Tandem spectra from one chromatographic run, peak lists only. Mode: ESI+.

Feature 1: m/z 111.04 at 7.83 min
<pre>
[111.0440, 5%]
[97.0098, 11%]
[96.0096, 19%]
[89.0022, 5%]
[88.0235, 40%]
[88.0046, 9%]
[87.0044, 100%]
[79.0183, 38%]
[70.0131, 5%]
[56.9655, 26%]
</pre>

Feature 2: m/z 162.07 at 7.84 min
<pre>
[145.0394, 6%]
[140.9818, 3%]
[139.9819, 100%]
[138.9856, 9%]
[137.9866, 8%]
[116.9662, 20%]
[101.9501, 4%]
[98.9557, 3%]
[84.9601, 4%]
[80.9454, 6%]
</pre>

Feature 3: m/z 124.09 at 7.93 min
<pre>
[124.0868, 41%]
[104.0707, 4%]
[97.0287, 5%]
[90.0199, 3%]
[88.0235, 73%]
[84.9601, 8%]
[81.0147, 3%]
[79.0183, 100%]
[70.0131, 11%]
[56.9655, 31%]
</pre>

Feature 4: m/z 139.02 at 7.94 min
<pre>
[116.9661, 100%]
[115.9701, 10%]
[114.9709, 9%]
[98.9844, 29%]
[98.9557, 5%]
[97.9916, 4%]
[93.0703, 4%]
[81.0703, 4%]
[80.9455, 11%]
[56.9655, 43%]
</pre>

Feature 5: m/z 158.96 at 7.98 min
<pre>
[157.0832, 100%]
[146.9609, 5%]
[140.0707, 2%]
[135.9453, 10%]
[128.9505, 18%]
[114.9716, 3%]
[113.9638, 4%]
[106.9921, 2%]
[100.0759, 4%]
[55.9351, 8%]
</pre>

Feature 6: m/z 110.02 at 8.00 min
<pre>
[97.0098, 14%]
[96.0096, 18%]
[88.0235, 39%]
[88.0045, 10%]
[87.0044, 100%]
[86.0069, 3%]
[79.0183, 32%]
[70.0132, 4%]
[67.0548, 3%]
[56.9655, 27%]
</pre>

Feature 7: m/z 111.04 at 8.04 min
<pre>
[98.0075, 6%]
[97.0098, 17%]
[96.0096, 17%]
[89.0024, 5%]
[88.0235, 39%]
[88.0044, 11%]
[87.0044, 100%]
[79.0183, 39%]
[77.9992, 5%]
[56.9655, 32%]
</pre>

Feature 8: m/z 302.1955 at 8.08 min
<pre>
[302.1950, 15%]
[128.1068, 4%]
[124.1200, 3%]
[123.1167, 29%]
[103.0947, 5%]
[102.0915, 100%]
[84.0812, 2%]
[81.0703, 5%]
[62.0606, 6%]
</pre>

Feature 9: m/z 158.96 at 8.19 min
<pre>
[157.0832, 100%]
[141.0733, 2%]
[140.0703, 37%]
[135.9454, 6%]
[128.9507, 11%]
[55.9351, 7%]
</pre>

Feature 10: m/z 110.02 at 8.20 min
<pre>
[97.0098, 11%]
[96.0096, 12%]
[88.0235, 30%]
[88.0046, 10%]
[87.0044, 100%]
[86.0066, 4%]
[79.0183, 39%]
[77.9992, 6%]
[70.0130, 5%]
[56.9655, 22%]
</pre>

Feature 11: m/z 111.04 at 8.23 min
<pre>
[98.0074, 7%]
[97.0097, 12%]
[96.0096, 24%]
[89.0023, 6%]
[88.0235, 42%]
[88.0045, 12%]
[87.0044, 100%]
[79.0183, 36%]
[70.0132, 5%]
[56.9655, 31%]
</pre>

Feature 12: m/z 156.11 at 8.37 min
<pre>
[156.1128, 100%]
[138.0182, 13%]
[128.1178, 25%]
[128.1076, 4%]
[113.9637, 17%]
[105.0388, 5%]
[93.0700, 4%]
[86.0968, 99%]
[81.0709, 4%]
[72.9377, 7%]
</pre>

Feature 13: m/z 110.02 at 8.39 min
<pre>
[97.0098, 11%]
[96.0096, 14%]
[88.0235, 32%]
[88.0046, 13%]
[87.0044, 100%]
[86.0068, 7%]
[79.0183, 41%]
[77.9992, 6%]
[70.0131, 3%]
[56.9655, 26%]
</pre>

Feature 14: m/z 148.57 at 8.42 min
<pre>
[133.0170, 4%]
[132.0653, 7%]
[122.0810, 3%]
[114.0438, 29%]
[105.0386, 100%]
[104.0709, 4%]
[96.0334, 11%]
[59.0498, 2%]
[56.9655, 4%]
</pre>

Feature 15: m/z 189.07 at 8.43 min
<pre>
[167.9766, 57%]
[167.0550, 8%]
[166.9804, 12%]
[165.9814, 11%]
[161.0706, 48%]
[149.0231, 5%]
[146.0709, 100%]
[139.9818, 20%]
[116.9662, 8%]
[88.0219, 8%]
</pre>

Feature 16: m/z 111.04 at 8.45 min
<pre>
[98.0075, 5%]
[97.0286, 4%]
[97.0098, 14%]
[96.0097, 20%]
[89.0023, 5%]
[88.0235, 37%]
[88.0046, 13%]
[87.0044, 100%]
[79.0183, 33%]
[56.9655, 28%]
</pre>

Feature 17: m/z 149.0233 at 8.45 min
<pre>
[149.0231, 10%]
[133.0170, 5%]
[132.0654, 7%]
[114.0438, 32%]
[107.0350, 3%]
[105.0387, 100%]
[104.0709, 4%]
[96.0334, 13%]
[59.0498, 3%]
[56.9655, 5%]
</pre>

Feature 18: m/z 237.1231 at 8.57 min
<pre>
[209.0695, 4%]
[197.0280, 5%]
[191.0588, 7%]
[167.0892, 10%]
[166.0860, 81%]
[156.9972, 10%]
[149.0596, 5%]
[121.0842, 9%]
[120.0808, 100%]
[116.9662, 4%]
</pre>

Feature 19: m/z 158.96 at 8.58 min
<pre>
[157.0831, 100%]
[135.9451, 5%]
[128.9507, 11%]
[87.1003, 2%]
[86.0967, 2%]
[55.9351, 4%]
</pre>

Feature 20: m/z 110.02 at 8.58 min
<pre>
[97.0098, 11%]
[96.0095, 12%]
[88.0235, 26%]
[88.0046, 12%]
[87.0044, 100%]
[86.0068, 5%]
[79.0183, 36%]
[77.9991, 6%]
[70.0131, 4%]
[56.9655, 24%]
</pre>

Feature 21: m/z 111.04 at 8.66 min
<pre>
[97.0099, 12%]
[96.0096, 16%]
[89.0025, 6%]
[88.0235, 32%]
[88.0046, 13%]
[87.0044, 100%]
[79.0184, 40%]
[77.9992, 6%]
[70.0133, 5%]
[56.9655, 27%]
</pre>

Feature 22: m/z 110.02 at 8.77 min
<pre>
[97.0098, 9%]
[96.0096, 16%]
[88.0235, 26%]
[88.0048, 13%]
[87.0044, 100%]
[86.0068, 4%]
[79.0183, 40%]
[77.9992, 6%]
[70.0132, 4%]
[56.9655, 22%]
</pre>

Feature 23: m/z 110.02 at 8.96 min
<pre>
[97.0099, 14%]
[96.0097, 19%]
[88.0235, 27%]
[88.0045, 11%]
[87.0044, 100%]
[86.0069, 4%]
[79.0183, 29%]
[77.9993, 4%]
[70.0132, 3%]
[56.9655, 22%]
</pre>

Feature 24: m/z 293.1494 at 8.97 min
<pre>
[293.1487, 28%]
[276.1441, 17%]
[275.1381, 100%]
[247.1433, 10%]
[229.1330, 6%]
[125.0706, 3%]
[120.0808, 3%]
[101.0170, 4%]
[86.0968, 5%]
[70.0658, 4%]
</pre>

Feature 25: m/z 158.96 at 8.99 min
<pre>
[157.0832, 100%]
[153.9553, 5%]
[146.9609, 10%]
[135.9449, 12%]
[128.9507, 23%]
[107.9503, 4%]
[88.9690, 4%]
[72.0816, 4%]
[56.9656, 4%]
[55.9351, 11%]
</pre>

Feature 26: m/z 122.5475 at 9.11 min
<pre>
[104.0708, 4%]
[97.0286, 4%]
[88.0235, 67%]
[79.0183, 100%]
[70.0132, 14%]
[56.9655, 29%]
</pre>

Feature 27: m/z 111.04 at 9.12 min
<pre>
[98.0075, 5%]
[97.0099, 12%]
[96.0097, 16%]
[89.0024, 6%]
[88.0235, 23%]
[88.0046, 12%]
[87.0044, 100%]
[79.0183, 27%]
[77.9993, 5%]
[56.9655, 24%]
</pre>

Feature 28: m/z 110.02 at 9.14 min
<pre>
[97.0099, 11%]
[96.0096, 13%]
[88.0235, 24%]
[88.0046, 14%]
[87.0044, 100%]
[86.0068, 6%]
[79.0183, 29%]
[77.9992, 7%]
[67.0549, 4%]
[56.9655, 19%]
</pre>

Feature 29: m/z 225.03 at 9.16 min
<pre>
[208.1884, 14%]
[207.1851, 100%]
[185.0780, 23%]
[178.9972, 27%]
[164.0702, 14%]
[160.9865, 53%]
[155.9820, 26%]
[137.9707, 44%]
[119.9604, 17%]
[101.9501, 22%]
</pre>

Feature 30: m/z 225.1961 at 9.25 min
<pre>
[225.1955, 32%]
[208.1885, 16%]
[207.1851, 100%]
[185.0781, 14%]
[178.9973, 10%]
[160.9865, 18%]
[155.9823, 17%]
[137.9708, 33%]
[119.9604, 18%]
[101.9501, 25%]
</pre>

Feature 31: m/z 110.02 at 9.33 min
<pre>
[97.0098, 12%]
[96.0096, 13%]
[88.0235, 21%]
[88.0046, 12%]
[87.0044, 100%]
[86.0068, 4%]
[79.0183, 23%]
[77.9992, 7%]
[67.0548, 4%]
[56.9655, 18%]
</pre>

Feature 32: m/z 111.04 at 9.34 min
<pre>
[98.0075, 5%]
[97.0098, 14%]
[96.0096, 14%]
[89.0022, 6%]
[88.0235, 29%]
[88.0045, 13%]
[87.0044, 100%]
[79.0183, 35%]
[77.9992, 7%]
[56.9655, 22%]
</pre>

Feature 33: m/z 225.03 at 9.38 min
<pre>
[208.1883, 14%]
[207.1850, 100%]
[185.1275, 6%]
[185.0780, 56%]
[178.9971, 17%]
[160.9865, 32%]
[155.9823, 12%]
[137.9707, 24%]
[119.9604, 13%]
[101.9500, 16%]
</pre>

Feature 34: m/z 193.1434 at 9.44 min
<pre>
[170.9728, 4%]
[169.9731, 3%]
[167.9767, 5%]
[139.9819, 5%]
[135.0439, 14%]
[116.9663, 4%]
[60.0532, 4%]
[59.0498, 100%]
[58.0658, 4%]
[57.0343, 5%]
</pre>

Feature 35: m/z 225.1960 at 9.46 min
<pre>
[225.1955, 33%]
[208.1885, 16%]
[207.1850, 100%]
[185.0780, 28%]
[178.9973, 5%]
[160.9866, 11%]
[155.9830, 6%]
[137.9707, 16%]
[119.9604, 14%]
[101.9500, 21%]
</pre>

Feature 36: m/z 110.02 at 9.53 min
<pre>
[97.0098, 13%]
[96.0095, 13%]
[88.0235, 20%]
[88.0046, 13%]
[87.0044, 100%]
[86.0068, 5%]
[79.0183, 24%]
[77.9992, 5%]
[67.0549, 5%]
[56.9655, 18%]
</pre>

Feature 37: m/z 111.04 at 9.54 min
<pre>
[98.0074, 6%]
[97.0098, 13%]
[96.0096, 17%]
[89.0023, 7%]
[88.0235, 22%]
[88.0046, 12%]
[87.0044, 100%]
[79.0183, 28%]
[77.9991, 5%]
[56.9655, 21%]
</pre>

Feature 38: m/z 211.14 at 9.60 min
<pre>
[211.1437, 14%]
[171.0987, 3%]
[169.0803, 9%]
[168.0764, 100%]
[150.0658, 13%]
[86.0968, 7%]
[70.0657, 3%]
[59.0498, 2%]
</pre>

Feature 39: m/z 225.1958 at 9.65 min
<pre>
[225.1956, 30%]
[208.1886, 15%]
[207.1852, 100%]
[185.0781, 36%]
[164.0703, 9%]
[160.9865, 5%]
[137.9709, 6%]
[119.9604, 8%]
[101.9501, 15%]
[95.0605, 3%]
</pre>

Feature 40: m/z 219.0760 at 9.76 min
<pre>
[219.0757, 24%]
[217.1042, 9%]
[202.0685, 13%]
[201.0652, 100%]
[191.1173, 7%]
[173.0704, 24%]
[158.1172, 11%]
[146.0960, 10%]
[140.1066, 10%]
[120.0807, 86%]
</pre>

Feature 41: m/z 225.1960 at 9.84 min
<pre>
[225.1955, 38%]
[208.1884, 15%]
[207.1851, 100%]
[185.0780, 34%]
[178.9972, 5%]
[160.9866, 10%]
[137.9708, 13%]
[124.0394, 4%]
[119.9604, 14%]
[101.9501, 22%]
</pre>

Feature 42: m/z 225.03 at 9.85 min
<pre>
[208.1884, 15%]
[207.1851, 100%]
[185.0780, 76%]
[178.9972, 13%]
[160.9865, 25%]
[155.9829, 7%]
[137.9708, 15%]
[119.9604, 11%]
[101.9501, 18%]
[69.0453, 5%]
</pre>

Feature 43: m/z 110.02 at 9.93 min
<pre>
[97.0098, 14%]
[96.0096, 16%]
[88.0235, 19%]
[88.0045, 10%]
[87.0045, 100%]
[86.0068, 5%]
[79.0183, 21%]
[77.9990, 5%]
[67.0549, 5%]
[56.9655, 15%]
</pre>

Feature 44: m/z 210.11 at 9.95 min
<pre>
[210.1094, 23%]
[169.0801, 8%]
[168.0764, 100%]
[150.0658, 15%]
[143.9966, 4%]
[125.9861, 3%]
[102.9704, 3%]
[86.0968, 7%]
[84.9601, 13%]
[70.0657, 4%]
</pre>

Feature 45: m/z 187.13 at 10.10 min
<pre>
[187.1260, 15%]
[185.0782, 100%]
[181.9504, 6%]
[170.1171, 9%]
[167.0550, 4%]
[163.9400, 4%]
[109.1014, 4%]
[88.0220, 19%]
[84.9602, 6%]
[83.0859, 4%]
</pre>

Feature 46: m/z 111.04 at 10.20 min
<pre>
[109.0763, 5%]
[98.0075, 6%]
[97.0098, 13%]
[96.0095, 13%]
[89.0023, 6%]
[88.0235, 15%]
[88.0046, 13%]
[87.0044, 100%]
[79.0183, 22%]
[56.9655, 17%]
</pre>

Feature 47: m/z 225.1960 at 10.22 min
<pre>
[225.1956, 25%]
[208.1885, 15%]
[207.1851, 100%]
[185.0781, 14%]
[178.9973, 10%]
[160.9866, 19%]
[155.9825, 16%]
[137.9708, 32%]
[119.9604, 21%]
[101.9501, 30%]
</pre>

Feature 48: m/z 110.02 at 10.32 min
<pre>
[97.0098, 17%]
[96.0096, 18%]
[88.0235, 20%]
[88.0044, 9%]
[87.0044, 100%]
[86.0067, 5%]
[79.0183, 20%]
[77.9994, 7%]
[67.0550, 6%]
[56.9655, 15%]
</pre>

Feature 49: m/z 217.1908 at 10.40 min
<pre>
[190.9626, 2%]
[174.1123, 2%]
[173.1176, 3%]
[172.9521, 3%]
[169.0968, 4%]
[157.1051, 11%]
[156.1016, 100%]
[105.0701, 3%]
[97.0288, 3%]
</pre>

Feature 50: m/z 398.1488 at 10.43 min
<pre>
[347.8490, 2%]
[267.1091, 15%]
[266.1063, 100%]
[248.0959, 15%]
[231.0698, 4%]
[183.0527, 5%]
[182.0492, 73%]
[107.9671, 6%]
[86.0969, 5%]
[70.0658, 5%]
</pre>

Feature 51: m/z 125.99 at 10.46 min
<pre>
[124.0869, 100%]
[109.1015, 4%]
[93.0206, 3%]
[90.0200, 3%]
[84.9601, 11%]
[84.0449, 5%]
[84.0154, 4%]
[83.0608, 5%]
[81.0703, 4%]
[81.0148, 4%]
</pre>

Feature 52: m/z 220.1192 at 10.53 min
<pre>
[220.1189, 11%]
[218.2111, 7%]
[190.9629, 5%]
[178.9503, 4%]
[172.9521, 6%]
[164.0563, 36%]
[153.0608, 4%]
[152.0564, 100%]
[105.0700, 5%]
[69.0705, 21%]
</pre>

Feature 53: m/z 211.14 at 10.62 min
<pre>
[211.1438, 17%]
[169.0803, 10%]
[168.0764, 100%]
[150.0659, 15%]
[86.0968, 7%]
[70.0658, 3%]
</pre>

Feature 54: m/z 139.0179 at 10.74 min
<pre>
[116.9947, 4%]
[116.9659, 11%]
[98.9844, 100%]
[97.9916, 4%]
[97.0651, 3%]
[95.0858, 4%]
[93.0703, 5%]
[81.0704, 6%]
[74.0969, 3%]
[56.9655, 60%]
</pre>

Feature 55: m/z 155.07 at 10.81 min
<pre>
[155.0700, 32%]
[131.9740, 13%]
[127.0753, 27%]
[113.9637, 19%]
[111.0806, 15%]
[110.0681, 8%]
[109.0649, 100%]
[85.0652, 36%]
[81.0703, 91%]
[79.0547, 9%]
</pre>

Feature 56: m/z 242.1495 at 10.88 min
<pre>
[198.1315, 12%]
[197.1281, 100%]
[169.1331, 12%]
[148.9766, 2%]
[143.0813, 8%]
[129.0655, 2%]
[102.0916, 5%]
[98.0603, 4%]
[84.0449, 3%]
[72.0814, 20%]
</pre>

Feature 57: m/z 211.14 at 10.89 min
<pre>
[211.1438, 14%]
[169.0801, 9%]
[168.0763, 100%]
[150.0658, 13%]
[86.0968, 6%]
[70.0657, 3%]
</pre>

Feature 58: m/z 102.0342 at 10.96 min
<pre>
[100.0760, 100%]
[88.0236, 2%]
[79.0183, 2%]
[69.0342, 2%]
[60.0451, 4%]
[59.0611, 12%]
[58.0294, 4%]
[56.9655, 5%]
</pre>

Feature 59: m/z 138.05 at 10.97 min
<pre>
[136.0617, 5%]
[136.0214, 4%]
[121.0478, 8%]
[120.0444, 100%]
[98.9845, 16%]
[95.0858, 3%]
[93.0703, 3%]
[91.0546, 3%]
[81.0704, 3%]
[56.9655, 24%]
</pre>

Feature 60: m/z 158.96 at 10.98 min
<pre>
[157.1333, 10%]
[157.0832, 100%]
[146.9612, 6%]
[135.9449, 7%]
[128.9507, 9%]
[95.0858, 5%]
[72.0451, 7%]
[69.0705, 4%]
[59.0499, 4%]
[55.9352, 7%]
</pre>

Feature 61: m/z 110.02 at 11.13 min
<pre>
[97.0098, 11%]
[96.0097, 13%]
[88.0236, 9%]
[88.0046, 14%]
[87.0044, 100%]
[81.0704, 4%]
[79.0184, 10%]
[69.0705, 5%]
[67.0550, 6%]
[56.9655, 9%]
</pre>

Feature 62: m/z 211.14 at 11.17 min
<pre>
[211.1436, 11%]
[169.0803, 8%]
[168.0763, 100%]
[150.0658, 14%]
[86.0968, 5%]
</pre>

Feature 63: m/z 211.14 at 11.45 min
<pre>
[211.1439, 13%]
[169.0802, 8%]
[168.0763, 100%]
[166.1224, 6%]
[150.0659, 15%]
[86.0968, 5%]
[70.0657, 2%]
</pre>

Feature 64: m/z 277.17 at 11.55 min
<pre>
[277.1691, 71%]
[236.0436, 3%]
[235.1686, 3%]
[230.1281, 2%]
[213.9221, 5%]
[191.0592, 2%]
[167.0335, 2%]
[149.0230, 100%]
[107.9670, 23%]
[105.0700, 14%]
</pre>

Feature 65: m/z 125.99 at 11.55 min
<pre>
[124.0869, 100%]
[109.1016, 2%]
[90.0199, 3%]
[84.9602, 5%]
[84.0448, 5%]
[84.0155, 2%]
[83.0607, 4%]
[81.0704, 3%]
</pre>

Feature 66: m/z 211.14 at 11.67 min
<pre>
[211.1439, 11%]
[169.0802, 9%]
[168.0763, 100%]
[150.0659, 16%]
[143.0808, 2%]
[86.0968, 5%]
[70.0658, 2%]
</pre>

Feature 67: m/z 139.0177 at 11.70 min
<pre>
[121.1011, 3%]
[116.9948, 4%]
[116.9656, 5%]
[98.9844, 100%]
[95.0858, 5%]
[93.0702, 4%]
[83.0496, 4%]
[81.0704, 5%]
[74.0970, 3%]
[56.9655, 39%]
</pre>

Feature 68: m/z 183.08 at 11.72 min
<pre>
[164.0703, 18%]
[155.0464, 24%]
[143.0809, 10%]
[131.9740, 6%]
[127.0154, 72%]
[119.9603, 8%]
[113.9638, 17%]
[101.9500, 17%]
[101.0711, 9%]
[98.9844, 100%]
</pre>

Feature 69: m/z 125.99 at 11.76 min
<pre>
[124.0869, 100%]
[109.1010, 2%]
[107.0608, 2%]
[84.9601, 4%]
[84.0448, 5%]
[83.0608, 4%]
[81.0705, 2%]
</pre>

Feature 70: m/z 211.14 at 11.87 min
<pre>
[211.1437, 10%]
[170.0959, 2%]
[169.0805, 9%]
[168.0764, 100%]
[151.0698, 2%]
[150.0658, 13%]
[149.0595, 3%]
[86.0968, 4%]
[70.0658, 3%]
</pre>

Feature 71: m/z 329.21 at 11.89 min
<pre>
[198.1118, 2%]
[174.9918, 3%]
[165.1132, 2%]
[157.1052, 8%]
[156.1016, 100%]
[132.1017, 6%]
[124.0870, 2%]
[98.9845, 46%]
[86.0969, 16%]
</pre>

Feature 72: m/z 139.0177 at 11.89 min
<pre>
[116.9948, 4%]
[116.9656, 4%]
[100.0760, 3%]
[98.9845, 100%]
[97.9915, 3%]
[95.0859, 5%]
[93.0702, 4%]
[81.0703, 5%]
[74.0971, 3%]
[56.9655, 29%]
</pre>

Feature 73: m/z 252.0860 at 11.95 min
<pre>
[252.0859, 79%]
[213.0730, 11%]
[211.1438, 5%]
[207.0841, 4%]
[206.0807, 31%]
[178.0856, 3%]
[152.0421, 8%]
[151.0387, 100%]
[98.9845, 6%]
[86.0968, 5%]
</pre>

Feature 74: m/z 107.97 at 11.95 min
<pre>
[106.0734, 100%]
[104.0578, 14%]
[96.0528, 5%]
[86.0067, 3%]
[80.0580, 13%]
[79.0547, 6%]
[67.0548, 3%]
</pre>

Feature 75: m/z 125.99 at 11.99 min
<pre>
[124.0869, 100%]
[107.0607, 3%]
[84.9601, 3%]
[84.0449, 4%]
[83.0607, 5%]
</pre>

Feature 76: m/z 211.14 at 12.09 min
<pre>
[211.1439, 11%]
[169.0799, 8%]
[168.0763, 100%]
[150.0658, 13%]
[86.0967, 4%]
</pre>

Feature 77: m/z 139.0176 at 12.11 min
<pre>
[116.9947, 4%]
[116.9652, 3%]
[100.0759, 3%]
[98.9844, 100%]
[97.0651, 3%]
[95.0858, 3%]
[93.0702, 3%]
[83.0495, 3%]
[81.0703, 5%]
[56.9655, 25%]
</pre>

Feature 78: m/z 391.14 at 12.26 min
<pre>
[167.0335, 8%]
[152.0242, 5%]
[151.0208, 54%]
[150.0263, 8%]
[149.0230, 100%]
[121.0648, 22%]
[105.0336, 14%]
</pre>

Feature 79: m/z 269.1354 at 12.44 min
<pre>
[269.1351, 100%]
[225.1594, 31%]
[197.1143, 15%]
[187.1085, 4%]
[164.9298, 5%]
[157.0969, 45%]
[141.1019, 4%]
[69.0705, 4%]
[59.0611, 5%]
[57.0705, 2%]
</pre>

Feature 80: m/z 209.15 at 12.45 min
<pre>
[209.1528, 3%]
[169.0804, 4%]
[168.0764, 100%]
[165.1270, 16%]
[150.0659, 19%]
[143.9966, 5%]
[125.9861, 4%]
[102.9705, 3%]
[87.0445, 8%]
[84.9601, 15%]
</pre>

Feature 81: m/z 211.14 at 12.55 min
<pre>
[211.1438, 11%]
[170.0960, 2%]
[169.0804, 9%]
[168.0764, 100%]
[165.1268, 3%]
[150.0659, 15%]
[143.0814, 4%]
[86.0969, 6%]
</pre>

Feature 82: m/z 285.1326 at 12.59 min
<pre>
[267.1219, 16%]
[161.0805, 3%]
[159.0802, 4%]
[121.0648, 4%]
[119.0702, 5%]
[108.0526, 8%]
[107.0493, 100%]
[101.0600, 13%]
[83.0496, 16%]
[71.0498, 19%]
</pre>

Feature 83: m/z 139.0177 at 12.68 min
<pre>
[137.1071, 3%]
[116.9948, 4%]
[100.0759, 3%]
[98.9844, 100%]
[95.0859, 4%]
[93.0702, 3%]
[83.0496, 2%]
[81.0703, 4%]
[74.0969, 3%]
[56.9655, 19%]
</pre>

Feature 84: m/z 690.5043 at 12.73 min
<pre>
[109.1013, 47%]
[97.1014, 44%]
[95.0859, 100%]
[85.1016, 46%]
[83.0860, 62%]
[81.0703, 76%]
[71.0861, 68%]
[69.0705, 57%]
[67.0548, 42%]
[57.0706, 60%]
</pre>

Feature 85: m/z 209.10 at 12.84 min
<pre>
[209.0989, 30%]
[169.0800, 3%]
[168.0763, 100%]
[159.1164, 7%]
[150.0658, 19%]
[143.9965, 3%]
[125.9860, 4%]
[117.0699, 3%]
[87.0444, 5%]
[84.9601, 12%]
</pre>

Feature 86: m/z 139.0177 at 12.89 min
<pre>
[137.1071, 3%]
[116.9948, 4%]
[100.0760, 3%]
[98.9844, 100%]
[98.0716, 3%]
[97.0651, 3%]
[95.0858, 4%]
[93.0702, 3%]
[81.0703, 4%]
[56.9655, 15%]
</pre>

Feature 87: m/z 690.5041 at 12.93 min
<pre>
[109.1012, 52%]
[97.1014, 45%]
[95.0858, 100%]
[85.1015, 46%]
[83.0859, 62%]
[81.0703, 86%]
[71.0861, 66%]
[69.0704, 57%]
[67.0548, 46%]
[57.0706, 65%]
</pre>

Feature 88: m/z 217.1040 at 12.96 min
<pre>
[217.1041, 100%]
[187.1226, 4%]
[187.0514, 7%]
[173.0810, 3%]
[160.0236, 13%]
[159.0202, 95%]
[130.0319, 5%]
[98.9844, 3%]
[95.0860, 3%]
[69.0705, 3%]
</pre>

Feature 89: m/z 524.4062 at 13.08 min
<pre>
[377.0602, 3%]
[184.0728, 22%]
[124.9997, 8%]
[105.1104, 5%]
[104.1071, 100%]
[86.0968, 14%]
[60.0814, 5%]
</pre>

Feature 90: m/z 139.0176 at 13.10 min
<pre>
[137.1072, 3%]
[116.9948, 4%]
[100.0759, 2%]
[98.9845, 100%]
[98.0716, 3%]
[95.0860, 4%]
[93.0702, 3%]
[81.0703, 4%]
[74.0970, 3%]
[56.9655, 13%]
</pre>

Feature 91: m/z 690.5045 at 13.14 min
<pre>
[109.1013, 51%]
[97.1014, 46%]
[95.0859, 100%]
[85.1016, 48%]
[83.0859, 65%]
[81.0703, 79%]
[71.0861, 72%]
[69.0705, 64%]
[67.0549, 43%]
[57.0706, 69%]
</pre>

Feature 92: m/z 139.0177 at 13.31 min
<pre>
[137.1071, 3%]
[116.9947, 4%]
[100.0759, 3%]
[98.9844, 100%]
[98.0717, 3%]
[95.0858, 4%]
[93.0702, 4%]
[81.0703, 5%]
[74.0969, 3%]
[56.9655, 12%]
</pre>

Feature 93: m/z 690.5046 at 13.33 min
<pre>
[109.1013, 50%]
[97.1014, 48%]
[95.0858, 100%]
[85.1016, 45%]
[83.0859, 63%]
[81.0703, 80%]
[71.0861, 67%]
[69.0705, 59%]
[67.0548, 47%]
[57.0706, 62%]
</pre>

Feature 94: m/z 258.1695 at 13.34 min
<pre>
[241.1427, 10%]
[223.1322, 7%]
[196.1409, 13%]
[195.1376, 90%]
[151.1478, 6%]
[140.0784, 9%]
[139.0751, 100%]
[111.0806, 14%]
[95.0859, 3%]
[57.0705, 4%]
</pre>

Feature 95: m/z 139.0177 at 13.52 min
<pre>
[137.1071, 3%]
[121.0285, 4%]
[116.9948, 4%]
[100.0758, 3%]
[98.9844, 100%]
[98.0716, 3%]
[95.0858, 4%]
[81.0702, 4%]
[74.0970, 3%]
[56.9655, 10%]
</pre>

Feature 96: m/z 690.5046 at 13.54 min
<pre>
[109.1014, 50%]
[97.1015, 46%]
[95.0859, 100%]
[85.1016, 50%]
[83.0860, 72%]
[81.0703, 81%]
[71.0861, 75%]
[69.0705, 63%]
[67.0549, 50%]
[57.0706, 72%]
</pre>

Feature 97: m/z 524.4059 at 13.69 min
<pre>
[184.0729, 23%]
[124.9997, 8%]
[105.1104, 5%]
[104.1072, 100%]
[86.0968, 13%]
[60.0814, 5%]
</pre>

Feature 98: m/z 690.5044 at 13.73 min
<pre>
[109.1012, 47%]
[97.1014, 46%]
[95.0859, 100%]
[85.1016, 49%]
[83.0859, 65%]
[81.0703, 82%]
[71.0861, 71%]
[69.0705, 61%]
[67.0548, 45%]
[57.0706, 70%]
</pre>

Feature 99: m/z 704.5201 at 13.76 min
<pre>
[184.0728, 51%]
[109.1012, 52%]
[95.0858, 100%]
[85.1015, 43%]
[83.0859, 58%]
[81.0703, 72%]
[71.0861, 60%]
[69.0704, 59%]
[67.0548, 41%]
[57.0706, 59%]
</pre>

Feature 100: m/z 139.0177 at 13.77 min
<pre>
[137.1067, 4%]
[116.9947, 5%]
[100.0758, 3%]
[98.9844, 100%]
[98.0715, 3%]
[95.0858, 4%]
[93.0702, 3%]
[81.0704, 4%]
[74.0970, 3%]
[56.9655, 7%]
</pre>

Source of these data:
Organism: Nostoc punctiforme
Acquired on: Q Exactive
Preparation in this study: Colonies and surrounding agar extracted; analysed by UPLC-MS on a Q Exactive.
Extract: colony and surrounding agar
Strain: ATCC 29133 (PCC 73102)
Genotype: pks2 knockout
Medium: BG11 agar (with nitrogen)
Data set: Nostoc punctiforme ATCC 29133
